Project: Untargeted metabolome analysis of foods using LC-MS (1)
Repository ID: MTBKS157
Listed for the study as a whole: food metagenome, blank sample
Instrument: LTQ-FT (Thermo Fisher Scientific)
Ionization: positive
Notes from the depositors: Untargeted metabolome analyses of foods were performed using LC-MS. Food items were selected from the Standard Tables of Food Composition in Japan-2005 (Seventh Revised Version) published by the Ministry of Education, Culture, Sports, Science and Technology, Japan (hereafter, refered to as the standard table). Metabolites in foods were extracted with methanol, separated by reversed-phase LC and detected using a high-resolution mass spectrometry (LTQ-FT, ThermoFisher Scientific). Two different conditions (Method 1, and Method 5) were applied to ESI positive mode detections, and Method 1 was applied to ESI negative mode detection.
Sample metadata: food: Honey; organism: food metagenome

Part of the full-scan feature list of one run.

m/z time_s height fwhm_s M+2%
289.091 310 1.2e4 146 -
612.644 314 5.4e3 90 -
967.410 314 4.7e3 26 -
172.169 317 1.7e4 39 -
1120.611 317 4.5e3 31 -
959.667 317 4.0e3 36 -
516.971 317 3.9e3 40 -
748.639 320 4.5e3 121 -
342.139 323 5.3e3 238 -
562.073 323 3.9e3 29 -
227.982 329 1.0e4 251 -
224.011 329 7.4e3 226 -
843.094 329 7.2e3 52 -
517.713 331 5.2e3 37 -
391.283 339 3.1e4 247 -
614.738 339 6.1e3 109 -
967.424 339 4.6e3 71 -
199.029 348 5.4e3 234 -
964.825 355 5.3e3 63 -
325.210 373 7.0e3 247 -
562.069 373 3.9e3 27 -
1120.607 376 4.1e3 63 -
436.341 379 8.6e3 156 -
287.221 379 8.0e3 238 -
613.799 382 6.7e3 45 -
266.232 389 6.8e3 228 -
1222.000 389 4.7e3 54 -
962.240 399 4.7e3 31 -
561.194 413 4.4e3 140 -
1121.985 416 4.9e3 114 -
677.019 416 4.6e3 140 -
967.416 421 4.4e3 44 -
517.715 431 4.0e3 49 -
843.094 434 6.1e3 28 -
612.644 452 4.7e3 24 -
962.240 473 5.4e3 48 -
729.716 479 5.1e3 12 -
752.524 482 4.5e3 16 -
729.913 485 4.3e3 17 -
249.206 490 1.4e4 241 -
